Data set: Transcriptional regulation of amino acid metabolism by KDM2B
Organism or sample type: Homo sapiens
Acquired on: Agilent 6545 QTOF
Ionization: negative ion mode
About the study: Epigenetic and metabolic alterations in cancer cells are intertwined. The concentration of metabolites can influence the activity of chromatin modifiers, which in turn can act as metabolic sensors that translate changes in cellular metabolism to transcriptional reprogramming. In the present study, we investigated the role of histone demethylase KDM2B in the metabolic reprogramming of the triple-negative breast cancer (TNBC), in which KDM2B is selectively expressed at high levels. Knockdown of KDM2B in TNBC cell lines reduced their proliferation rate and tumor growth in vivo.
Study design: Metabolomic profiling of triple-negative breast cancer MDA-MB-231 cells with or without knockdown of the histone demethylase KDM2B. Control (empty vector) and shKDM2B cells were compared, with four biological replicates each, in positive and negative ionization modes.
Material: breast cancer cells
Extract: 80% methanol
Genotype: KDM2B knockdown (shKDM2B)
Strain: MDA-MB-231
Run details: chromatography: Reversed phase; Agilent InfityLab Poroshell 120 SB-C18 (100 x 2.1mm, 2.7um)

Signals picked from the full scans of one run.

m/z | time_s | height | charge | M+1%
707.1047 | 604 | 7.4e4 | 1 | 47
752.1626 | 604 | 7.3e4 | 1 | 61
387.0558 | 604 | 7.0e4 | 1 | 21
483.0080 | 604 | 6.5e4 | 1 | 29
729.0871 | 604 | 6.5e4 | 1 | 55
157.0147 | 604 | 4.8e4 | - | -
243.0058 | 604 | 3.9e4 | - | -
352.0401 | 604 | 3.8e4 | - | -
257.0056 | 605 | 4.6e4 | - | -
297.0363 | 605 | 4.4e4 | - | -
405.0005 | 605 | 4.4e4 | - | -
206.0325 | 605 | 3.8e4 | - | -
286.9961 | 605 | 8.5e4 | - | -
324.9929 | 605 | 6.4e4 | - | -
466.1656 | 605 | 4.6e4 | 1 | 35
295.0207 | 605 | 4.2e4 | - | -
436.0802 | 605 | 4.1e4 | - | -
419.0164 | 605 | 3.7e4 | - | -
249.0205 | 606 | 2.8e5 | - | -
269.0419 | 606 | 5.7e4 | - | -
281.0056 | 606 | 4.7e4 | - | -
285.1343 | 606 | 3.5e4 | - | -
203.1281 | 608 | 1.0e5 | - | -
279.0074 | 609 | 2.1e5 | - | -
255.0261 | 609 | 1.6e5 | 1 | 9
257.0454 | 609 | 1.0e5 | - | -
325.0124 | 609 | 6.3e4 | - | -
269.0060 | 609 | 5.4e4 | - | -
808.1669 | 609 | 4.9e4 | - | -
901.4373 | 610 | 1.1e5 | 2 | 93
909.2297 | 610 | 9.3e4 | 1 | 41
259.1183 | 610 | 7.6e4 | - | -
376.1338 | 610 | 7.3e4 | - | -
522.1009 | 610 | 7.3e4 | 1 | 22
538.0634 | 610 | 5.3e4 | - | -
512.0695 | 610 | 4.6e4 | - | -
397.0138 | 610 | 4.1e4 | - | -
508.0319 | 610 | 3.6e4 | - | -
390.2394 | 610 | 5.1e4 | 1 | 24
301.0115 | 611 | 1.0e5 | - | -
345.0384 | 611 | 4.1e4 | - | -
99.0073 | 611 | 4.0e4 | - | -
154.9915 | 611 | 4.0e4 | - | -
857.3495 | 611 | 3.5e4 | 2 | 97
267.0101 | 612 | 5.0e4 | - | -
479.1672 | 612 | 6.4e4 | 1 | 27
206.0165 | 612 | 3.9e4 | - | -
448.1543 | 613 | 1.1e5 | 1 | 24
253.0101 | 613 | 7.8e4 | 1 | 16
461.1665 | 613 | 4.7e4 | - | -
880.4065 | 613 | 4.1e4 | 2 | 87
243.1234 | 614 | 2.2e5 | 1 | 12
297.0165 | 614 | 3.6e4 | - | -
452.1491 | 614 | 5.7e4 | 1 | 24
297.0363 | 614 | 3.6e4 | - | -
257.1396 | 615 | 1.8e5 | 1 | 14
281.0055 | 615 | 4.8e4 | - | -
387.0097 | 615 | 4.1e4 | 1 | 14
345.0180 | 616 | 3.7e4 | - | -
265.0324 | 616 | 7.0e4 | - | -
299.1501 | 616 | 4.2e4 | 1 | 20
245.1031 | 617 | 4.6e4 | - | -
273.1345 | 618 | 5.3e4 | - | -
345.0382 | 618 | 3.7e4 | - | -
188.9970 | 619 | 3.5e4 | - | -
448.1544 | 619 | 1.1e5 | 1 | 25
191.0340 | 619 | 6.7e4 | - | -
331.0023 | 619 | 5.5e4 | - | -
281.0055 | 621 | 4.4e4 | - | -
215.0371 | 621 | 3.7e4 | - | -
249.0320 | 623 | 2.6e5 | 1 | 14
268.9853 | 623 | 1.0e5 | - | -
379.0397 | 623 | 3.8e4 | - | -
267.0906 | 624 | 2.9e5 | 1 | 12
325.0125 | 624 | 7.0e4 | - | -
1172.5957 | 624 | 4.7e4 | 2 | 132
452.0965 | 625 | 6.3e4 | - | -
265.0324 | 625 | 6.8e4 | - | -
242.9855 | 625 | 3.5e4 | - | -
281.0451 | 626 | 4.8e4 | - | -
229.1077 | 626 | 6.8e4 | - | -
433.0317 | 626 | 3.5e4 | - | -
259.1183 | 627 | 4.3e4 | - | -
177.0182 | 627 | 1.2e5 | - | -
189.0352 | 627 | 4.8e4 | - | -
297.0166 | 627 | 3.9e4 | - | -
447.0113 | 627 | 3.5e4 | - | -
245.1030 | 628 | 2.2e5 | - | -
331.0222 | 628 | 6.0e4 | - | -
199.0969 | 628 | 4.2e4 | - | -
361.1504 | 628 | 3.8e4 | - | -
321.0175 | 628 | 1.1e5 | - | -
188.9969 | 628 | 3.7e4 | - | -
324.0169 | 628 | 3.6e4 | - | -
267.0095 | 629 | 3.8e4 | - | -
769.4228 | 630 | 1.2e5 | 2 | 87
201.1125 | 630 | 1.1e5 | - | -
787.4127 | 630 | 4.6e4 | 2 | 81
335.0135 | 630 | 7.6e4 | - | -
375.1654 | 632 | 2.0e5 | 1 | 20
206.0165 | 632 | 4.0e4 | - | -
99.0073 | 632 | 3.6e4 | - | -
202.0185 | 634 | 5.0e4 | - | -
157.0496 | 634 | 3.9e4 | - | -
180.8987 | 635 | 5.2e4 | - | -
207.0039 | 635 | 4.2e4 | - | -
102.9553 | 636 | 1.6e5 | - | -
459.0475 | 636 | 3.6e4 | 1 | 21
281.0055 | 637 | 5.0e4 | - | -
287.0322 | 637 | 1.0e5 | - | -
258.1713 | 637 | 9.9e4 | - | -
257.1396 | 639 | 1.3e5 | - | -
377.0436 | 639 | 4.1e4 | - | -
511.1328 | 640 | 8.1e4 | 1 | 29
191.0340 | 640 | 7.5e4 | - | -
677.3444 | 640 | 3.7e4 | 2 | 78
229.1439 | 641 | 1.6e5 | - | -
680.3163 | 641 | 4.3e4 | 2 | 79
365.0244 | 641 | 1.1e5 | 1 | 14
285.0164 | 641 | 6.8e4 | - | -
343.0222 | 642 | 4.2e4 | - | -
363.0290 | 643 | 6.7e4 | - | -
475.1827 | 644 | 1.1e5 | 1 | 28
271.0009 | 646 | 1.2e5 | - | -
315.0275 | 647 | 8.4e4 | - | -
99.0073 | 647 | 3.4e4 | - | -
255.0697 | 647 | 1.5e5 | 1 | 14
735.8673 | 647 | 7.3e4 | 2 | 62
180.8987 | 647 | 4.7e4 | - | -
409.0138 | 647 | 4.2e4 | 1 | 23
325.0127 | 649 | 7.5e4 | - | -
360.2391 | 649 | 5.7e4 | 1 | 21
343.0216 | 649 | 4.4e4 | - | -
257.1397 | 651 | 1.1e5 | 1 | 16
324.9929 | 651 | 7.7e4 | - | -
716.3618 | 651 | 4.0e4 | 1 | 31
229.0534 | 651 | 2.1e5 | - | -
317.0231 | 651 | 7.2e4 | - | -
267.0062 | 652 | 5.8e4 | - | -
281.0452 | 652 | 5.2e4 | - | -
192.0337 | 652 | 4.8e4 | - | -
862.4760 | 652 | 3.7e4 | 2 | 98
320.9983 | 653 | 1.0e5 | - | -
300.9915 | 653 | 9.5e4 | - | -
477.0374 | 653 | 4.8e4 | 1 | 20
265.9947 | 653 | 4.6e4 | - | -
238.9945 | 654 | 2.0e5 | 1 | 7
723.4288 | 654 | 1.1e5 | 1 | 42
180.9878 | 654 | 5.4e4 | - | -
281.0058 | 654 | 5.2e4 | - | -
351.0086 | 654 | 1.9e5 | - | -
365.0242 | 654 | 1.1e5 | - | -
259.1550 | 654 | 6.9e4 | - | -
339.0083 | 655 | 1.6e5 | - | -
310.9970 | 655 | 1.4e5 | - | -
310.0017 | 655 | 4.2e4 | - | -
171.1017 | 655 | 4.2e4 | - | -
375.1656 | 655 | 3.5e4 | - | -
202.0185 | 656 | 6.4e4 | - | -
343.0034 | 656 | 5.6e4 | - | -
423.0093 | 656 | 4.1e4 | - | -
490.0876 | 656 | 2.7e5 | 1 | 24
399.0093 | 656 | 1.2e5 | - | -
384.9938 | 656 | 8.3e4 | - | -
313.0119 | 656 | 7.9e4 | - | -
292.9865 | 656 | 7.4e4 | - | -
285.0163 | 656 | 7.2e4 | - | -
395.0345 | 656 | 6.7e4 | - | -
522.1012 | 656 | 6.6e4 | - | -
206.0164 | 656 | 4.7e4 | - | -
544.0801 | 656 | 4.5e4 | - | -
207.0292 | 656 | 3.9e4 | - | -
98.9475 | 656 | 3.7e4 | - | -
439.0039 | 656 | 3.6e4 | - | -
323.0138 | 657 | 3.6e5 | - | -
355.0205 | 657 | 3.5e5 | - | -
909.2280 | 657 | 2.4e5 | 1 | 39
192.0480 | 657 | 2.0e5 | - | -
376.1339 | 657 | 1.8e5 | - | -
254.0305 | 657 | 1.7e5 | - | -
353.0043 | 657 | 1.0e5 | - | -
538.0636 | 657 | 8.1e4 | - | -
242.9853 | 657 | 7.5e4 | - | -
512.0696 | 657 | 5.4e4 | - | -
552.0904 | 657 | 4.3e4 | - | -
480.1087 | 657 | 3.5e4 | - | -
526.1660 | 658 | 2.2e5 | 1 | 33
508.0319 | 658 | 7.0e4 | - | -
252.9894 | 658 | 6.1e4 | - | -
423.1243 | 658 | 1.7e5 | 1 | 23
255.0261 | 659 | 1.4e5 | 1 | 11
228.9895 | 659 | 6.7e4 | - | -
224.0709 | 660 | 4.0e4 | - | -
185.0024 | 660 | 3.5e4 | - | -
377.0249 | 661 | 4.6e4 | - | -
409.0505 | 661 | 4.2e4 | - | -
200.9972 | 661 | 4.1e4 | - | -
246.9810 | 662 | 1.7e5 | - | -
768.8534 | 662 | 3.7e4 | 2 | 88
259.1183 | 663 | 4.1e4 | - | -
